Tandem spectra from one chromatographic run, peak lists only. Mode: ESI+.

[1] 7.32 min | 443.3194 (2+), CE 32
434.317 [1000] 112.112 [678] 434.815 [561] 84.081 [488] 110.071 [415] 425.801 [277] 425.314 [247] 129.139 [186] 81.070 [162] 86.097 [132] 379.261 [129] 88.039 [123] 392.189 [119] 70.065 [117] 201.123 [107] 416.798 [101] 84.044 [101] 516.289 [90].

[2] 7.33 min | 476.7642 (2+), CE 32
86.096 [1000] 84.044 [400] 110.072 [356] 708.342 [333] 251.151 [289] 101.071 [280] 223.155 [249] 281.640 [209] 354.674 [191] 299.159 [177] 132.102 [177] 580.285 [161] 245.186 [140] 129.066 [137] 290.645 [130] 452.226 [110] 709.343 [88] 434.216 [84].

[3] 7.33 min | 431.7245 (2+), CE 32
120.081 [1000] 70.065 [637] 386.178 [562] 120.065 [374] 596.314 [365] 422.718 [200] 267.134 [195] 284.663 [180] 272.135 [170] 568.319 [161] 255.109 [159] 74.060 [132] 249.123 [129] 358.184 [116] 242.120 [106] 743.382 [103] 102.055 [103] 423.216 [90].

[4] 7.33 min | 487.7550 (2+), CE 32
110.071 [1000] 487.756 [738] 724.361 [270] 223.155 [252] 251.150 [211] 156.077 [162] 442.271 [152] 178.134 [120] 86.096 [109] 837.448 [107] 725.366 [74] 611.275 [72] 138.066 [57] 422.210 [51] 498.192 [46] 444.285 [42] 470.260 [42] 365.667 [41].

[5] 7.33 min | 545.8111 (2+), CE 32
545.811 [1000] 460.281 [466] 110.072 [219] 86.097 [194] 129.102 [182] 84.081 [166] 537.300 [118] 87.055 [98] 480.264 [93] 616.337 [93] 461.285 [86] 489.269 [80] 480.760 [79] 471.751 [77] 845.482 [76] 120.081 [72] 84.045 [71] 229.119 [66].

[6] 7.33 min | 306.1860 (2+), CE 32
205.122 [1000] 371.229 [397] 187.110 [214] 169.101 [199] 84.081 [198] 138.091 [190] 261.154 [160] 130.050 [153] 84.044 [137] 206.127 [137] 129.103 [134] 81.070 [111] 186.120 [94] 156.599 [82] 111.080 [74] 226.119 [72] 147.112 [71] 109.064 [71].

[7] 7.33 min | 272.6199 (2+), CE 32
85.029 [1000] 213.112 [598] 111.081 [263] 129.091 [157] 156.077 [96] 258.901 [59] 110.072 [57] 214.116 [53] 60.081 [37] 144.102 [32] 86.032 [31] 254.610 [31] 263.613 [29] 55.055 [27] 202.909 [25] 371.154 [23].

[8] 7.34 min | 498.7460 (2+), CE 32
498.746 [1000] 110.072 [202] 442.206 [125] 86.096 [122] 974.505 [76] 143.118 [73] 72.081 [62] 84.081 [57] 84.044 [56] 442.704 [53] 129.102 [51] 861.418 [46] 385.661 [43] 136.075 [40] 132.066 [38] 480.314 [37] 201.125 [36] 825.460 [30].

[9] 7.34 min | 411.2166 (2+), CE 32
86.096 [1000] 110.071 [733] 84.045 [656] 101.071 [430] 251.151 [324] 223.156 [292] 281.640 [245] 129.066 [193] 708.341 [135] 452.227 [119] 580.280 [113] 299.157 [102] 469.258 [100] 290.646 [99] 434.215 [92] 365.191 [81] 240.100 [77] 178.134 [75].

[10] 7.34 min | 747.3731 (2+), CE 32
747.376 [1000] 110.072 [685] 129.102 [299] 234.108 [270] 147.077 [195] 130.050 [175] 136.076 [153] 120.081 [134] 738.372 [105] 159.078 [100] 654.339 [98] 141.066 [89] 217.083 [78] 1260.623 [75] 738.865 [72] 1161.574 [70] 201.124 [68] 111.075 [57].

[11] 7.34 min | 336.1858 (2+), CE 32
86.097 [1000] 110.072 [481] 156.077 [379] 381.633 [265] 84.044 [246] 136.076 [223] 294.603 [208] 319.141 [187] 132.102 [179] 84.080 [164] 101.071 [128] 120.081 [117] 320.141 [107] 367.630 [104] 372.631 [103] 196.062 [95] 317.607 [93] 251.152 [87].

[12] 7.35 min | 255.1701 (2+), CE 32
237.161 [1000] 114.103 [416] 215.164 [404] 246.166 [389] 241.039 [347] 240.936 [347] 237.663 [247] 168.125 [210] 224.168 [207] 225.044 [188] 93.070 [177] 337.258 [177] 167.117 [174] 196.921 [174] 409.271 [167] 70.066 [162] 245.659 [161] 236.655 [151].

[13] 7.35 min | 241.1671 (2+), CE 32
183.913 [1000] 229.001 [612] 227.019 [496] 223.158 [476] 243.018 [362] 201.924 [315] 227.939 [264] 222.651 [248] 84.081 [206] 188.118 [172] 200.654 [124] 353.242 [116] 81.070 [107] 211.027 [102] 229.918 [98] 302.775 [97] 247.007 [89] 155.692 [87].

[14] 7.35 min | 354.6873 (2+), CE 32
156.077 [1000] 110.072 [891] 227.139 [835] 84.044 [471] 112.112 [344] 86.096 [275] 288.192 [248] 101.071 [198] 454.240 [188] 251.151 [175] 209.129 [149] 114.055 [148] 223.157 [141] 196.144 [113] 129.067 [112] 255.133 [98] 345.697 [96] 269.162 [93].

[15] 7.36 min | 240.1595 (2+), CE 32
222.150 [1000] 200.155 [914] 226.047 [571] 81.070 [478] 84.081 [411] 231.152 [369] 181.918 [358] 229.000 [343] 228.022 [320] 242.037 [310] 227.022 [276] 147.079 [247] 191.146 [233] 208.149 [217] 84.044 [216] 86.097 [207] 158.100 [205] 129.065 [196].

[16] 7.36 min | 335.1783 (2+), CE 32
156.076 [1000] 319.142 [586] 110.072 [564] 301.130 [332] 84.081 [331] 136.077 [277] 299.202 [270] 261.063 [270] 317.213 [252] 86.097 [224] 315.197 [197] 120.081 [188] 213.122 [188] 112.112 [171] 302.817 [158] 81.070 [130] 174.973 [128] 131.086 [122].

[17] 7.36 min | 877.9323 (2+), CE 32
129.102 [1000] 147.077 [718] 130.050 [704] 868.950 [601] 136.076 [481] 931.436 [421] 768.370 [399] 869.425 [389] 249.098 [379] 156.077 [325] 209.094 [321] 862.414 [299] 871.437 [258] 201.124 [253] 161.092 [250] 785.379 [248] 244.091 [235] 549.241 [231].

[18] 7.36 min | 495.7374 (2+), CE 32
110.071 [1000] 495.737 [921] 70.065 [601] 463.316 [467] 201.124 [447] 86.096 [434] 398.705 [370] 84.081 [345] 129.103 [319] 614.264 [272] 120.082 [268] 84.045 [244] 439.196 [214] 72.081 [179] 477.283 [177] 88.039 [169] 379.187 [154] 418.299 [136].

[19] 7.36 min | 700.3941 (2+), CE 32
185.165 [1000] 129.102 [896] 110.072 [679] 101.071 [669] 389.214 [555] 147.077 [534] 213.160 [472] 488.288 [452] 275.172 [416] 226.118 [404] 243.143 [380] 130.050 [303] 1059.566 [285] 231.097 [277] 587.355 [247] 360.140 [224] 341.219 [212] 209.092 [210].

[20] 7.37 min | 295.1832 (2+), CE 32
250.895 [1000] 248.591 [991] 295.179 [934] 236.878 [614] 257.598 [579] 268.904 [526] 286.179 [460] 190.873 [440] 208.883 [439] 84.044 [417] 254.889 [331] 285.610 [312] 218.868 [307] 286.679 [291] 240.663 [285] 84.081 [260] 254.663 [243] 277.664 [241].

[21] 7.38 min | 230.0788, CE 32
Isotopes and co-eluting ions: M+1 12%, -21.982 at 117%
230.079 [1000] 116.071 [36] 87.101 [28] 84.081 [23] 167.953 [23] 76.934 [22] 170.919 [20] 195.076 [20].

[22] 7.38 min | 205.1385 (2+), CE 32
190.997 [1000] 139.081 [855] 191.972 [646] 196.134 [609] 177.957 [556] 118.076 [511] 145.967 [437] 133.082 [396] 205.137 [376] 187.129 [338] 172.986 [266] 127.957 [257] 159.946 [234] 163.978 [221] 149.025 [178] 84.081 [177] 177.043 [167] 187.002 [138].

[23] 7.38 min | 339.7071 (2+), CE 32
288.193 [1000] 311.197 [900] 339.706 [824] 256.185 [463] 110.072 [324] 279.188 [314] 265.190 [310] 311.698 [299] 288.693 [229] 316.704 [219] 287.685 [211] 330.702 [194] 256.686 [145] 322.191 [145] 466.316 [139] 302.191 [134] 156.078 [129] 279.690 [108].

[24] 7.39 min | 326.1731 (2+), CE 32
81.070 [1000] 99.081 [596] 535.253 [461] 110.071 [319] 136.076 [313] 317.667 [286] 308.167 [214] 272.171 [198] 536.245 [193] 308.663 [175] 302.777 [174] 165.058 [153] 274.180 [151] 156.077 [146] 112.113 [135] 479.280 [129] 639.296 [122] 93.103 [118].

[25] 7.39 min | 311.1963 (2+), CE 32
110.071 [1000] 288.191 [975] 296.914 [937] 196.121 [753] 156.077 [703] 265.190 [701] 84.081 [658] 284.881 [555] 86.097 [520] 208.883 [357] 154.073 [350] 301.680 [330] 279.676 [312] 466.320 [299] 130.048 [288] 256.188 [288] 218.866 [268] 288.697 [266].

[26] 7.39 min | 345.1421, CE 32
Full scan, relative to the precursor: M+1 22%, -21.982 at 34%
231.110 [1000] 335.694 [304] 326.691 [280] 84.081 [166] 110.072 [150] 302.787 [128] 317.681 [107] 336.191 [95] 70.065 [84] 88.898 [80].

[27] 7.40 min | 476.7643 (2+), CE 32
458.230 [1000] 396.275 [727] 378.264 [690] 360.253 [425] 440.221 [237] 86.096 [217] 110.071 [208] 459.231 [194] 397.276 [144] 379.266 [125] 248.164 [121] 230.155 [95] 84.045 [91] 342.246 [85] 361.258 [71] 84.081 [70] 201.124 [59] 708.342 [55].

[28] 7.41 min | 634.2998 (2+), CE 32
110.071 [1000] 612.305 [817] 612.807 [386] 212.140 [312] 240.135 [211] 129.102 [197] 120.081 [172] 984.478 [155] 201.124 [122] 136.076 [119] 113.071 [113] 101.071 [109] 885.396 [88] 130.050 [76] 147.077 [73] 756.365 [73] 102.055 [72] 156.077 [71].

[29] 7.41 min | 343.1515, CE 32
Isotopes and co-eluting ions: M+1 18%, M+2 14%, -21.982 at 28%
343.152 [1000] 230.159 [28] 110.071 [25] 86.096 [25] 70.065 [24] 84.044 [24] 84.081 [23] 120.081 [14] 72.081 [14] 220.883 [14] 229.153 [14].

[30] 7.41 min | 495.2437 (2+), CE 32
110.071 [1000] 70.065 [996] 72.081 [752] 587.987 [541] 398.706 [486] 186.124 [465] 614.259 [456] 516.625 [289] 588.314 [270] 86.096 [268] 87.055 [263] 84.044 [260] 120.081 [245] 127.087 [220] 84.081 [199] 166.086 [196] 516.961 [188] 201.124 [184].

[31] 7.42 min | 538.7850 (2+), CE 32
84.045 [1000] 110.071 [922] 147.077 [855] 130.050 [681] 460.283 [647] 86.096 [460] 84.081 [319] 101.071 [286] 201.123 [283] 930.502 [265] 521.266 [255] 129.102 [222] 241.083 [206] 802.432 [182] 601.351 [159] 120.081 [152] 129.066 [145] 258.109 [144].

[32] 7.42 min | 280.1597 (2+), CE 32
271.153 [1000] 262.152 [861] 240.157 [806] 299.062 [754] 226.158 [381] 271.659 [354] 70.065 [331] 114.103 [316] 81.070 [290] 262.651 [278] 231.150 [277] 248.901 [250] 112.087 [241] 249.163 [226] 240.656 [213] 257.172 [154] 55.054 [147] 58.545 [144].

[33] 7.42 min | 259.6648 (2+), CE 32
250.659 [1000] 213.959 [339] 251.704 [321] 84.081 [318] 251.159 [247] 231.970 [243] 227.937 [234] 241.653 [234] 185.927 [231] 183.911 [196] 168.925 [191] 203.939 [191] 81.070 [185] 208.630 [177] 227.657 [170] 218.868 [144] 221.638 [140] 212.947 [111].

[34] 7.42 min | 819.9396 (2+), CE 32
129.102 [1000] 147.077 [725] 130.050 [529] 136.076 [525] 805.102 [424] 120.081 [369] 805.429 [357] 173.129 [276] 805.753 [274] 1001.490 [263] 216.098 [252] 201.124 [236] 816.396 [216] 807.398 [194] 1002.497 [192] 811.889 [180] 1156.571 [173] 1029.504 [169].

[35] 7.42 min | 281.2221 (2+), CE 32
299.062 [1000] 283.034 [179] 240.658 [96] 300.064 [94] 262.652 [90] 265.019 [90] 266.926 [85] 271.661 [71] 236.878 [68] 253.879 [63] 238.953 [59] 259.173 [58] 266.993 [58] 208.884 [55] 112.112 [54] 70.066 [50] 226.661 [44] 191.108 [42].

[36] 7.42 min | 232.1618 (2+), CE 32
183.912 [1000] 143.071 [552] 85.028 [503] 217.955 [393] 223.156 [298] 84.081 [290] 165.115 [271] 199.647 [250] 213.959 [239] 201.922 [237] 200.154 [226] 153.103 [221] 201.044 [216] 173.048 [198] 173.081 [191] 219.026 [186] 199.944 [182] 174.126 [174].

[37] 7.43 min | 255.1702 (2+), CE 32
237.161 [1000] 236.654 [498] 214.658 [386] 215.164 [380] 241.038 [359] 240.938 [354] 131.609 [290] 246.167 [288] 245.659 [249] 225.043 [235] 237.662 [214] 168.125 [177] 224.167 [172] 114.103 [168] 227.021 [160] 223.062 [154] 84.959 [138] 69.070 [130].

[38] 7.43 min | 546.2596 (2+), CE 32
120.081 [1000] 615.248 [396] 460.280 [337] 399.199 [330] 825.386 [315] 267.133 [245] 110.071 [198] 129.102 [159] 537.275 [158] 86.096 [156] 84.081 [151] 797.394 [117] 249.125 [115] 501.205 [108] 826.386 [101] 399.700 [100] 87.055 [98] 356.654 [93].

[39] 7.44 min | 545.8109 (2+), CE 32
545.811 [1000] 120.081 [917] 460.281 [406] 399.199 [367] 615.248 [351] 825.386 [320] 110.072 [249] 267.134 [246] 86.097 [229] 129.103 [202] 84.081 [185] 537.272 [159] 201.124 [126] 87.055 [109] 249.125 [105] 797.390 [100] 84.045 [89] 501.206 [88].

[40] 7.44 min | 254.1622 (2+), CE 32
214.157 [1000] 236.153 [975] 245.158 [856] 131.108 [853] 160.111 [262] 114.103 [235] 245.659 [222] 223.162 [199] 214.660 [179] 236.655 [175] 254.162 [161] 153.103 [158] 152.114 [144] 205.153 [141] 174.109 [136] 410.280 [127] 131.609 [117] 240.938 [113].

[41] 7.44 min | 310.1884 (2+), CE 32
287.684 [1000] 130.050 [631] 287.186 [504] 247.163 [434] 256.168 [391] 110.071 [373] 270.164 [346] 84.045 [334] 233.165 [334] 156.077 [311] 264.682 [222] 278.676 [216] 219.167 [213] 336.251 [210] 136.076 [198] 147.076 [181] 255.670 [161] 264.185 [154].

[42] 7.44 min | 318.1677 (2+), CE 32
156.077 [1000] 110.071 [416] 84.081 [117] 315.198 [113] 130.050 [90] 297.184 [84] 156.104 [74] 267.108 [71] 220.884 [68] 309.678 [64] 218.871 [52] 81.070 [48] 308.682 [47] 84.045 [47] 95.085 [46] 183.116 [45] 112.113 [45] 157.077 [44].

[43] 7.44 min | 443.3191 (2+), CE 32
112.112 [1000] 434.316 [903] 84.081 [891] 110.071 [788] 434.818 [568] 86.096 [322] 425.305 [265] 72.081 [237] 129.138 [237] 84.044 [226] 147.112 [223] 425.796 [222] 129.102 [219] 136.076 [198] 434.435 [165] 70.065 [158] 81.069 [138] 156.074 [129].

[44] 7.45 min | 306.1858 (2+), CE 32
283.174 [1000] 260.171 [455] 84.045 [287] 283.676 [251] 261.156 [248] 110.072 [233] 84.081 [209] 130.051 [191] 260.674 [168] 129.103 [167] 120.082 [160] 296.686 [143] 297.184 [131] 481.329 [117] 103.055 [102] 222.162 [94] 288.171 [93] 417.302 [89].

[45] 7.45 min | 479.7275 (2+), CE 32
434.290 [1000] 416.280 [590] 461.300 [258] 332.222 [225] 435.297 [180] 333.208 [166] 84.079 [127] 417.289 [107] 350.233 [103] 462.292 [71] 72.079 [58] 119.837 [53] 130.086 [48] 86.096 [44] 110.071 [42] 237.164 [42] 315.197 [41] 149.093 [36].

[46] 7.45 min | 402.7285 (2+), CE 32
402.728 [1000] 84.081 [433] 110.072 [340] 102.055 [236] 84.044 [219] 129.103 [197] 130.050 [187] 393.725 [166] 181.096 [162] 195.085 [149] 384.727 [145] 317.214 [139] 357.818 [107] 761.925 [104] 299.203 [104] 148.838 [101] 163.598 [87] 123.475 [85].

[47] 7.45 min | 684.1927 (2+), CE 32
110.071 [1000] 1345.397 [540] 129.102 [375] 1346.391 [338] 201.123 [204] 120.081 [199] 136.076 [189] 147.075 [185] 101.070 [176] 130.049 [168] 807.363 [139] 516.288 [138] 156.076 [128] 807.698 [120] 807.031 [102] 808.387 [88] 102.055 [84] 223.106 [81].

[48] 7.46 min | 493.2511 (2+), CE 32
72.081 [1000] 212.139 [944] 532.273 [711] 746.368 [570] 240.134 [457] 647.300 [373] 113.071 [305] 187.108 [163] 88.039 [160] 747.371 [159] 195.113 [150] 239.151 [149] 463.216 [148] 114.055 [146] 251.138 [142] 110.072 [130] 152.071 [130] 70.065 [123].

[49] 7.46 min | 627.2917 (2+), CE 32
605.298 [1000] 110.071 [512] 605.796 [499] 212.140 [344] 240.134 [210] 756.362 [155] 970.461 [143] 113.071 [128] 871.392 [124] 596.293 [92] 211.181 [92] 112.112 [86] 596.785 [79] 552.777 [76] 243.107 [73] 757.377 [62] 225.098 [56] 971.454 [55].

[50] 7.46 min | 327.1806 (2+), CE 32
327.181 [1000] 304.178 [880] 281.175 [331] 123.044 [313] 304.679 [313] 334.237 [257] 165.055 [251] 147.044 [208] 119.049 [185] 107.049 [132] 110.071 [112] 281.677 [107] 443.300 [74] 222.159 [73] 489.307 [56] 295.171 [50] 272.169 [48] 335.243 [38].

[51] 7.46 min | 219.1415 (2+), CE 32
205.012 [1000] 153.084 [957] 210.136 [765] 132.079 [527] 201.131 [502] 147.084 [410] 219.140 [303] 187.002 [302] 159.084 [210] 210.638 [159] 160.091 [141] 190.994 [139] 201.048 [118] 114.103 [116] 173.049 [114] 153.587 [110] 201.634 [103] 191.060 [102].

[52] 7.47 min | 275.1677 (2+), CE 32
84.081 [1000] 265.665 [878] 252.164 [691] 266.167 [278] 243.161 [215] 242.663 [205] 260.902 [192] 229.162 [186] 216.133 [170] 85.028 [160] 256.662 [160] 110.073 [147] 67.054 [144] 252.666 [141] 81.070 [140] 130.088 [128] 257.155 [118] 69.070 [112].

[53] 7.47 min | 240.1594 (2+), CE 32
199.146 [1000] 181.917 [754] 226.049 [705] 222.149 [498] 229.002 [497] 227.023 [421] 84.080 [414] 242.036 [350] 208.151 [322] 231.152 [269] 81.070 [242] 225.938 [240] 95.085 [224] 199.932 [208] 95.198 [191].

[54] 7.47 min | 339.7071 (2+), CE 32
288.194 [1000] 339.707 [953] 100.112 [533] 256.186 [343] 110.071 [295] 288.695 [286] 287.688 [260] 279.189 [218] 84.080 [215] 265.190 [212] 330.703 [157] 310.687 [150] 146.117 [127] 167.034 [125] 331.200 [114] 70.065 [92] 545.334 [88] 72.080 [87].

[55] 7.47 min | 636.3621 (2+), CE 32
185.165 [1000] 101.071 [625] 110.072 [603] 213.160 [542] 129.102 [481] 261.156 [475] 360.224 [368] 521.283 [363] 136.076 [353] 931.510 [351] 231.098 [264] 530.288 [223] 102.055 [214] 1059.571 [210] 147.113 [189] 259.092 [184] 459.297 [180] 341.221 [172].

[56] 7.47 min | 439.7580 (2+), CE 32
110.072 [1000] 187.144 [833] 422.254 [535] 86.097 [471] 84.044 [389] 88.039 [386] 84.080 [379] 72.081 [296] 323.168 [284] 215.140 [262] 129.102 [260] 427.871 [234] 70.065 [195] 376.248 [182] 421.254 [166] 362.868 [161] 196.095 [161] 417.758 [159].

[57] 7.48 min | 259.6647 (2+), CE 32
213.960 [1000] 250.660 [935] 203.939 [898] 185.930 [818] 227.939 [816] 168.926 [746] 183.913 [668] 251.117 [640] 231.970 [634] 84.081 [527] 170.118 [485] 218.870 [434] 212.947 [380] 84.960 [372] 251.703 [366] 213.921 [344] 251.167 [319] 164.901 [309].

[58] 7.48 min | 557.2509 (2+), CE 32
557.250 [1000] 442.715 [157] 548.739 [112] 120.081 [73] 110.071 [68] 443.215 [57] 506.726 [48] 252.059 [46] 86.096 [45] 549.238 [45] 500.232 [44] 367.085 [38] 84.044 [37] 548.246 [34] 498.214 [30] 84.081 [25] 129.102 [24] 526.247 [23].

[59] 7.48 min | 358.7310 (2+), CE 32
187.144 [1000] 86.096 [399] 215.139 [340] 502.324 [322] 147.113 [230] 74.060 [174] 260.197 [164] 243.133 [151] 129.102 [146] 101.071 [123] 130.086 [113] 84.081 [111] 84.045 [85] 142.123 [73] 188.147 [70] 484.315 [70] 503.326 [66] 197.129 [56].

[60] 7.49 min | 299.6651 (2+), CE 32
84.045 [1000] 281.051 [614] 130.050 [506] 290.661 [446] 101.071 [445] 406.248 [349] 434.242 [327] 110.072 [321] 102.055 [317] 283.045 [314] 302.058 [254] 141.091 [253] 285.027 [252] 282.146 [233] 424.257 [226] 211.134 [223] 291.162 [170] 147.077 [161].

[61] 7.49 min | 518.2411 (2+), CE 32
518.245 [1000] 732.369 [993] 110.071 [823] 188.071 [812] 603.326 [770] 120.081 [646] 203.066 [580] 205.097 [573] 84.044 [522] 669.354 [503] 105.066 [433] 509.236 [425] 86.097 [409] 72.081 [380] 833.414 [359] 129.103 [336] 84.081 [327] 201.124 [304].

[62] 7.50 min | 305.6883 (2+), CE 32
282.183 [1000] 305.687 [776] 130.051 [704] 84.044 [596] 220.883 [432] 110.071 [415] 218.869 [389] 123.044 [371] 282.685 [347] 107.049 [298] 165.056 [296] 84.081 [283] 336.254 [281] 147.044 [279] 296.685 [257] 445.318 [256] 222.158 [193] 283.183 [191].

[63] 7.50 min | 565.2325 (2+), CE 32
110.071 [1000] 556.226 [385] 86.097 [383] 556.720 [358] 411.168 [356] 84.044 [353] 136.075 [255] 84.081 [239] 201.123 [234] 129.102 [227] 120.081 [207] 547.297 [180] 156.077 [179] 450.698 [166] 411.666 [165] 254.125 [158] 419.684 [144] 534.215 [143].

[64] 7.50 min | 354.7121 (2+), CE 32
288.194 [1000] 354.710 [482] 345.708 [375] 288.696 [296] 110.072 [275] 265.191 [232] 256.185 [198] 196.144 [190] 84.080 [145] 346.215 [139] 279.190 [137] 250.122 [132] 311.197 [96] 224.140 [90] 86.097 [86] 256.683 [80] 279.682 [79] 331.700 [74].

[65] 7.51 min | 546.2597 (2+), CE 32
120.081 [1000] 399.199 [601] 825.387 [315] 267.134 [308] 615.249 [253] 399.701 [181] 413.196 [138] 87.056 [105] 249.123 [104] 797.390 [103] 486.729 [99] 472.735 [96] 826.377 [92] 598.226 [87] 501.208 [86] 86.097 [85] 390.686 [85] 348.141 [85].

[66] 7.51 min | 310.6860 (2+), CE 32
288.194 [1000] 256.186 [484] 110.072 [434] 265.191 [409] 287.169 [396] 279.189 [374] 156.077 [243] 302.191 [179] 287.673 [145] 279.681 [128] 256.677 [114] 69.070 [102] 204.637 [100] 130.050 [97] 147.077 [93] 136.075 [90] 334.241 [87] 85.028 [78].

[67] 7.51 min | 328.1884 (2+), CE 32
328.188 [1000] 305.186 [848] 282.183 [527] 305.688 [290] 123.044 [273] 336.253 [248] 165.054 [217] 147.044 [173] 119.049 [165] 282.686 [151] 110.071 [101] 107.049 [93] 304.680 [83] 222.157 [78] 445.316 [65] 273.177 [57] 491.321 [47] 350.266 [33].

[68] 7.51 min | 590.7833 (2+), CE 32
568.789 [1000] 212.140 [510] 569.289 [510] 156.077 [343] 110.071 [335] 240.134 [307] 897.443 [297] 798.377 [223] 113.071 [163] 898.445 [115] 669.334 [112] 590.792 [104] 195.114 [79] 120.081 [75] 560.274 [70] 114.055 [70] 141.066 [70] 201.123 [70].

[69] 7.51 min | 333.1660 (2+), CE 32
201.124 [1000] 156.077 [941] 437.214 [570] 110.071 [534] 86.096 [372] 88.039 [167] 315.197 [150] 183.114 [137] 280.645 [121] 141.103 [107] 297.187 [104] 254.150 [101] 141.065 [91] 438.215 [82] 156.101 [82] 315.645 [79] 202.127 [66] 229.119 [61].

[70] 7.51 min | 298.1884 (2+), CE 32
300.062 [1000] 227.658 [270] 87.055 [259] 282.053 [196] 236.663 [195] 213.661 [173] 284.032 [171] 481.328 [168] 301.060 [165] 88.040 [146] 259.660 [137] 463.317 [115] 219.146 [113] 435.323 [108] 281.053 [98] 99.008 [93] 257.670 [89] 209.162 [89].

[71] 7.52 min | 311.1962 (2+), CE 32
311.197 [1000] 288.194 [691] 256.186 [320] 279.189 [247] 265.191 [244] 288.695 [222] 110.071 [200] 302.191 [151] 279.687 [136] 256.684 [136] 287.670 [118] 156.077 [87] 69.070 [81] 265.693 [74] 247.180 [55] 334.237 [48] 302.692 [39] 466.318 [32].

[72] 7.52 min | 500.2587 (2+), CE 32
212.140 [1000] 72.081 [933] 760.385 [781] 240.134 [510] 661.315 [388] 532.274 [365] 113.071 [309] 110.072 [257] 201.124 [237] 761.385 [214] 88.039 [184] 70.065 [165] 114.055 [142] 195.113 [142] 229.118 [132] 869.429 [118] 251.139 [114] 84.044 [114].

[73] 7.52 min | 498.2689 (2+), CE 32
72.081 [1000] 724.410 [532] 84.081 [510] 110.071 [454] 129.103 [373] 86.096 [351] 84.044 [314] 480.299 [276] 596.350 [256] 130.087 [245] 147.112 [231] 226.117 [215] 201.124 [209] 186.124 [201] 725.407 [195] 489.260 [188] 316.198 [177] 70.029 [169].

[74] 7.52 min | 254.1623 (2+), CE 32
236.152 [1000] 245.156 [525] 214.156 [503] 131.107 [361] 236.653 [316] 240.936 [234] 223.160 [223] 160.111 [179] 158.112 [175] 81.070 [173] 302.790 [154] 245.658 [153] 220.547 [116] 73.946 [107] 74.932 [103].

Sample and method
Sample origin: Homo sapiens
Acquired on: Thermo Q Exactive HF-X Orbitrap
Birth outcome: Not-live birth
Material: seminal plasma
Clinical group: low semen quality
This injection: chromatography: Reversed phase; Acquity UPLC HSS T3 C18 (100 x 2.1mm, 1.8um); seminal quality: LSQ
Project: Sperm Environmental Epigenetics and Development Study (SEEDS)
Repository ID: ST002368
